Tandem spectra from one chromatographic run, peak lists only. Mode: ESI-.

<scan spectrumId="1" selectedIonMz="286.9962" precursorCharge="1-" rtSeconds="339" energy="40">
<peaks>
<Peak mz="59.0130" intensity="64"/>
<Peak mz="92.9946" intensity="117"/>
<Peak mz="116.9946" intensity="776"/>
<Peak mz="128.9965" intensity="64"/>
<Peak mz="132.9911" intensity="112"/>
<Peak mz="140.9964" intensity="91"/>
<Peak mz="143.0128" intensity="69"/>
<Peak mz="154.9918" intensity="393"/>
<Peak mz="163.0193" intensity="126"/>
<Peak mz="170.9888" intensity="108"/>
<Peak mz="171.0084" intensity="70"/>
<Peak mz="175.0007" intensity="76"/>
<Peak mz="178.9929" intensity="192"/>
<Peak mz="182.9869" intensity="999"/>
<Peak mz="190.9927" intensity="141"/>
<Peak mz="199.0012" intensity="93"/>
<Peak mz="202.9932" intensity="742"/>
<Peak mz="206.9899" intensity="158"/>
<Peak mz="207.0091" intensity="68"/>
<Peak mz="218.9894" intensity="199"/>
<Peak mz="219.0099" intensity="96"/>
<Peak mz="222.9998" intensity="219"/>
<Peak mz="226.9939" intensity="194"/>
<Peak mz="238.9973" intensity="93"/>
<Peak mz="247.0043" intensity="149"/>
<Peak mz="266.9918" intensity="208"/>
<Peak mz="270.9444" intensity="70"/>
<Peak mz="286.9942" intensity="374"/>
</peaks>
</scan>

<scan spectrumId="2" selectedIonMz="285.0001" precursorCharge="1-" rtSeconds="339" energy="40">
<peaks>
<Peak mz="92.9953" intensity="235"/>
<Peak mz="94.9938" intensity="248"/>
<Peak mz="104.9953" intensity="196"/>
<Peak mz="116.9943" intensity="349"/>
<Peak mz="120.9905" intensity="188"/>
<Peak mz="128.9954" intensity="428"/>
<Peak mz="132.9896" intensity="435"/>
<Peak mz="137.0015" intensity="291"/>
<Peak mz="140.9949" intensity="314"/>
<Peak mz="146.9868" intensity="449"/>
<Peak mz="152.9956" intensity="290"/>
<Peak mz="154.9916" intensity="698"/>
<Peak mz="161.0032" intensity="329"/>
<Peak mz="170.9888" intensity="185"/>
<Peak mz="178.9917" intensity="568"/>
<Peak mz="180.9925" intensity="521"/>
<Peak mz="181.0099" intensity="372"/>
<Peak mz="197.0052" intensity="224"/>
<Peak mz="200.9988" intensity="273"/>
<Peak mz="201.0166" intensity="198"/>
<Peak mz="204.9933" intensity="255"/>
<Peak mz="216.9892" intensity="990"/>
<Peak mz="220.9861" intensity="548"/>
<Peak mz="224.9978" intensity="354"/>
<Peak mz="244.9875" intensity="875"/>
<Peak mz="256.9832" intensity="246"/>
<Peak mz="264.9948" intensity="855"/>
<Peak mz="268.9431" intensity="999"/>
</peaks>
</scan>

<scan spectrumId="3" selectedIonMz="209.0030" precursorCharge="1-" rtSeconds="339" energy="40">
<peaks>
<Peak mz="92.9946" intensity="358"/>
<Peak mz="104.9946" intensity="48"/>
<Peak mz="118.9914" intensity="92"/>
<Peak mz="121.0096" intensity="31"/>
<Peak mz="125.0007" intensity="56"/>
<Peak mz="140.9947" intensity="267"/>
<Peak mz="141.0161" intensity="35"/>
<Peak mz="142.9916" intensity="259"/>
<Peak mz="145.0073" intensity="91"/>
<Peak mz="147.0815" intensity="34"/>
<Peak mz="149.0036" intensity="66"/>
<Peak mz="160.9862" intensity="66"/>
<Peak mz="161.0028" intensity="186"/>
<Peak mz="164.0835" intensity="348"/>
<Peak mz="165.0018" intensity="44"/>
<Peak mz="165.0573" intensity="49"/>
<Peak mz="165.0912" intensity="999"/>
<Peak mz="168.9918" intensity="110"/>
<Peak mz="169.0106" intensity="83"/>
<Peak mz="173.0981" intensity="44"/>
<Peak mz="180.9909" intensity="154"/>
<Peak mz="181.0101" intensity="44"/>
<Peak mz="188.9983" intensity="384"/>
<Peak mz="189.0174" intensity="83"/>
<Peak mz="191.1071" intensity="426"/>
<Peak mz="194.0043" intensity="72"/>
<Peak mz="194.0233" intensity="31"/>
<Peak mz="209.0052" intensity="360"/>
</peaks>
</scan>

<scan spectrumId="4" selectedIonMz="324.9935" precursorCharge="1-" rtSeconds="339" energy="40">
<peaks>
<Peak mz="68.9949" intensity="227"/>
<Peak mz="96.9589" intensity="632"/>
<Peak mz="112.9853" intensity="285"/>
<Peak mz="128.9966" intensity="274"/>
<Peak mz="140.9962" intensity="278"/>
<Peak mz="152.9960" intensity="241"/>
<Peak mz="154.9934" intensity="334"/>
<Peak mz="161.0035" intensity="217"/>
<Peak mz="168.9916" intensity="244"/>
<Peak mz="170.9882" intensity="309"/>
<Peak mz="176.9981" intensity="338"/>
<Peak mz="192.9915" intensity="392"/>
<Peak mz="197.0044" intensity="364"/>
<Peak mz="200.9982" intensity="255"/>
<Peak mz="201.0169" intensity="223"/>
<Peak mz="215.2246" intensity="999"/>
<Peak mz="216.9931" intensity="434"/>
<Peak mz="220.9863" intensity="363"/>
<Peak mz="236.9995" intensity="258"/>
<Peak mz="240.9930" intensity="306"/>
<Peak mz="244.9884" intensity="317"/>
<Peak mz="256.9861" intensity="328"/>
<Peak mz="264.9961" intensity="462"/>
<Peak mz="284.9797" intensity="217"/>
<Peak mz="285.0050" intensity="321"/>
<Peak mz="300.9832" intensity="336"/>
<Peak mz="304.9895" intensity="356"/>
<Peak mz="305.0139" intensity="341"/>
</peaks>
</scan>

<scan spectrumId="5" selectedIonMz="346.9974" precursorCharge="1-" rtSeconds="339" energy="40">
<peaks>
<Peak mz="116.9956" intensity="400"/>
<Peak mz="128.9965" intensity="526"/>
<Peak mz="147.0069" intensity="248"/>
<Peak mz="155.0120" intensity="277"/>
<Peak mz="156.9913" intensity="281"/>
<Peak mz="166.9941" intensity="357"/>
<Peak mz="176.9982" intensity="264"/>
<Peak mz="178.9940" intensity="540"/>
<Peak mz="183.0078" intensity="451"/>
<Peak mz="190.9940" intensity="277"/>
<Peak mz="194.9876" intensity="999"/>
<Peak mz="199.0012" intensity="393"/>
<Peak mz="202.9947" intensity="293"/>
<Peak mz="203.0142" intensity="476"/>
<Peak mz="214.8200" intensity="782"/>
<Peak mz="214.8468" intensity="802"/>
<Peak mz="214.9954" intensity="395"/>
<Peak mz="218.9885" intensity="273"/>
<Peak mz="222.9830" intensity="417"/>
<Peak mz="223.0215" intensity="324"/>
<Peak mz="238.9948" intensity="269"/>
<Peak mz="240.9921" intensity="267"/>
<Peak mz="242.9911" intensity="654"/>
<Peak mz="262.9976" intensity="477"/>
<Peak mz="266.9919" intensity="381"/>
<Peak mz="278.9908" intensity="394"/>
<Peak mz="283.0042" intensity="374"/>
<Peak mz="300.9785" intensity="296"/>
</peaks>
</scan>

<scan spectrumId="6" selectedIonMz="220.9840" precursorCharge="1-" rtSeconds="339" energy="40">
<peaks>
<Peak mz="92.9957" intensity="27"/>
<Peak mz="104.9946" intensity="166"/>
<Peak mz="109.0646" intensity="37"/>
<Peak mz="116.9947" intensity="72"/>
<Peak mz="118.9939" intensity="62"/>
<Peak mz="132.9899" intensity="49"/>
<Peak mz="137.0015" intensity="55"/>
<Peak mz="137.0228" intensity="24"/>
<Peak mz="140.9967" intensity="23"/>
<Peak mz="152.9953" intensity="91"/>
<Peak mz="153.0174" intensity="26"/>
<Peak mz="153.0549" intensity="61"/>
<Peak mz="154.9917" intensity="799"/>
<Peak mz="157.0094" intensity="41"/>
<Peak mz="160.9867" intensity="35"/>
<Peak mz="161.0045" intensity="28"/>
<Peak mz="162.0314" intensity="213"/>
<Peak mz="170.9869" intensity="100"/>
<Peak mz="172.9866" intensity="28"/>
<Peak mz="173.0037" intensity="76"/>
<Peak mz="177.0551" intensity="44"/>
<Peak mz="180.9932" intensity="154"/>
<Peak mz="181.0115" intensity="46"/>
<Peak mz="192.9894" intensity="101"/>
<Peak mz="200.9995" intensity="158"/>
<Peak mz="201.0182" intensity="42"/>
<Peak mz="206.0240" intensity="31"/>
<Peak mz="220.9868" intensity="999"/>
</peaks>
</scan>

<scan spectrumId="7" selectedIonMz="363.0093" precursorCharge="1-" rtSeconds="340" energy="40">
<peaks>
<Peak mz="59.0131" intensity="343"/>
<Peak mz="71.0130" intensity="232"/>
<Peak mz="113.0239" intensity="188"/>
<Peak mz="113.0609" intensity="296"/>
<Peak mz="116.9960" intensity="299"/>
<Peak mz="151.0008" intensity="191"/>
<Peak mz="155.0125" intensity="335"/>
<Peak mz="166.9940" intensity="184"/>
<Peak mz="171.0077" intensity="329"/>
<Peak mz="175.0165" intensity="405"/>
<Peak mz="178.9953" intensity="323"/>
<Peak mz="190.9946" intensity="393"/>
<Peak mz="194.9900" intensity="241"/>
<Peak mz="195.0262" intensity="269"/>
<Peak mz="199.0008" intensity="566"/>
<Peak mz="206.9895" intensity="178"/>
<Peak mz="211.0015" intensity="264"/>
<Peak mz="214.9953" intensity="200"/>
<Peak mz="218.9887" intensity="332"/>
<Peak mz="219.0099" intensity="353"/>
<Peak mz="238.9957" intensity="291"/>
<Peak mz="239.0164" intensity="256"/>
<Peak mz="254.9882" intensity="203"/>
<Peak mz="259.0257" intensity="199"/>
<Peak mz="300.9810" intensity="201"/>
<Peak mz="322.9983" intensity="272"/>
<Peak mz="344.9464" intensity="268"/>
<Peak mz="363.0143" intensity="999"/>
</peaks>
</scan>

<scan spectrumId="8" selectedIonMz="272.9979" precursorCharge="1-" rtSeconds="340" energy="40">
<peaks>
<Peak mz="92.9946" intensity="117"/>
<Peak mz="101.0229" intensity="102"/>
<Peak mz="116.9943" intensity="175"/>
<Peak mz="128.9946" intensity="285"/>
<Peak mz="140.9960" intensity="91"/>
<Peak mz="142.9913" intensity="117"/>
<Peak mz="149.0009" intensity="356"/>
<Peak mz="156.9910" intensity="81"/>
<Peak mz="164.9976" intensity="100"/>
<Peak mz="166.9918" intensity="202"/>
<Peak mz="169.0072" intensity="999"/>
<Peak mz="178.9939" intensity="67"/>
<Peak mz="185.0034" intensity="121"/>
<Peak mz="187.0002" intensity="76"/>
<Peak mz="188.9969" intensity="73"/>
<Peak mz="189.0135" intensity="419"/>
<Peak mz="192.9913" intensity="146"/>
<Peak mz="204.9897" intensity="206"/>
<Peak mz="205.0101" intensity="68"/>
<Peak mz="205.0499" intensity="72"/>
<Peak mz="208.9849" intensity="132"/>
<Peak mz="209.0208" intensity="139"/>
<Peak mz="212.9973" intensity="266"/>
<Peak mz="224.9988" intensity="87"/>
<Peak mz="232.9862" intensity="383"/>
<Peak mz="233.0067" intensity="260"/>
<Peak mz="252.9926" intensity="263"/>
<Peak mz="253.0176" intensity="240"/>
</peaks>
</scan>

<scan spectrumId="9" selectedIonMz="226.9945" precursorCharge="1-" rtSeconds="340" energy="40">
<peaks>
<Peak mz="92.9946" intensity="326"/>
<Peak mz="111.0057" intensity="48"/>
<Peak mz="116.9946" intensity="166"/>
<Peak mz="118.9936" intensity="58"/>
<Peak mz="128.9948" intensity="82"/>
<Peak mz="130.9823" intensity="80"/>
<Peak mz="132.9896" intensity="61"/>
<Peak mz="138.9988" intensity="97"/>
<Peak mz="140.9947" intensity="195"/>
<Peak mz="142.9915" intensity="864"/>
<Peak mz="153.0916" intensity="58"/>
<Peak mz="156.9918" intensity="45"/>
<Peak mz="158.9795" intensity="90"/>
<Peak mz="159.0051" intensity="143"/>
<Peak mz="159.0674" intensity="65"/>
<Peak mz="162.9979" intensity="999"/>
<Peak mz="166.9923" intensity="255"/>
<Peak mz="178.9921" intensity="436"/>
<Peak mz="179.0131" intensity="48"/>
<Peak mz="186.9994" intensity="345"/>
<Peak mz="187.0201" intensity="52"/>
<Peak mz="198.9834" intensity="47"/>
<Peak mz="199.0018" intensity="75"/>
<Peak mz="206.9898" intensity="482"/>
<Peak mz="207.0086" intensity="263"/>
<Peak mz="209.1177" intensity="85"/>
<Peak mz="215.8888" intensity="92"/>
<Peak mz="226.9964" intensity="568"/>
</peaks>
</scan>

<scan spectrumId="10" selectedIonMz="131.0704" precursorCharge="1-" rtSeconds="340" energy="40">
<peaks>
<Peak mz="54.0790" intensity="634"/>
<Peak mz="62.3584" intensity="999"/>
<Peak mz="97.3873" intensity="659"/>
<Peak mz="99.2360" intensity="765"/>
<Peak mz="117.5650" intensity="779"/>
</peaks>
</scan>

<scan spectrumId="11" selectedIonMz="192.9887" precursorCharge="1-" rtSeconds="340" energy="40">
<peaks>
<Peak mz="104.9945" intensity="21"/>
<Peak mz="116.9946" intensity="31"/>
<Peak mz="117.0337" intensity="30"/>
<Peak mz="121.0649" intensity="19"/>
<Peak mz="128.9956" intensity="17"/>
<Peak mz="132.9895" intensity="45"/>
<Peak mz="133.0282" intensity="18"/>
<Peak mz="134.0363" intensity="725"/>
<Peak mz="137.0236" intensity="44"/>
<Peak mz="139.0391" intensity="15"/>
<Peak mz="144.9897" intensity="65"/>
<Peak mz="149.0598" intensity="119"/>
<Peak mz="149.0962" intensity="119"/>
<Peak mz="152.9959" intensity="68"/>
<Peak mz="153.0149" intensity="19"/>
<Peak mz="164.9965" intensity="26"/>
<Peak mz="172.9849" intensity="76"/>
<Peak mz="173.0024" intensity="70"/>
<Peak mz="173.0211" intensity="17"/>
<Peak mz="178.0264" intensity="243"/>
<Peak mz="192.9891" intensity="999"/>
</peaks>
</scan>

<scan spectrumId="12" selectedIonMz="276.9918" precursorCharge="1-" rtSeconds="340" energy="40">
<peaks>
<Peak mz="96.9598" intensity="38"/>
<Peak mz="116.9945" intensity="73"/>
<Peak mz="127.0591" intensity="41"/>
<Peak mz="128.9958" intensity="106"/>
<Peak mz="140.9950" intensity="92"/>
<Peak mz="145.0699" intensity="48"/>
<Peak mz="149.0029" intensity="40"/>
<Peak mz="152.9974" intensity="45"/>
<Peak mz="161.0036" intensity="70"/>
<Peak mz="164.9952" intensity="64"/>
<Peak mz="168.9921" intensity="74"/>
<Peak mz="169.0104" intensity="43"/>
<Peak mz="173.0039" intensity="43"/>
<Peak mz="180.9922" intensity="36"/>
<Peak mz="188.9967" intensity="177"/>
<Peak mz="190.9942" intensity="53"/>
<Peak mz="192.9889" intensity="999"/>
<Peak mz="196.9867" intensity="49"/>
<Peak mz="209.0038" intensity="86"/>
<Peak mz="212.9960" intensity="225"/>
<Peak mz="216.9912" intensity="190"/>
<Peak mz="228.9923" intensity="121"/>
<Peak mz="236.9996" intensity="124"/>
<Peak mz="247.0249" intensity="64"/>
<Peak mz="256.9877" intensity="186"/>
<Peak mz="257.0129" intensity="96"/>
<Peak mz="262.0495" intensity="95"/>
<Peak mz="276.9943" intensity="243"/>
</peaks>
</scan>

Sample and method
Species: Triticum aestivum
Mass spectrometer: Thermo Q Exactive HF-X Orbitrap
Preparation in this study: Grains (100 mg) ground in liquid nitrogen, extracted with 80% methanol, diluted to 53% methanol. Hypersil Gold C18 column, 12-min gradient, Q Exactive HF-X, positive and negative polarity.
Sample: method: negative polarity, C18; strain: Zhengmai 7698; material: grain; extract: 80% methanol; chromatography: Reversed phase; Thermo Hypersil GOLD C18 (100 x 2.1mm, 1.9um)
Dataset: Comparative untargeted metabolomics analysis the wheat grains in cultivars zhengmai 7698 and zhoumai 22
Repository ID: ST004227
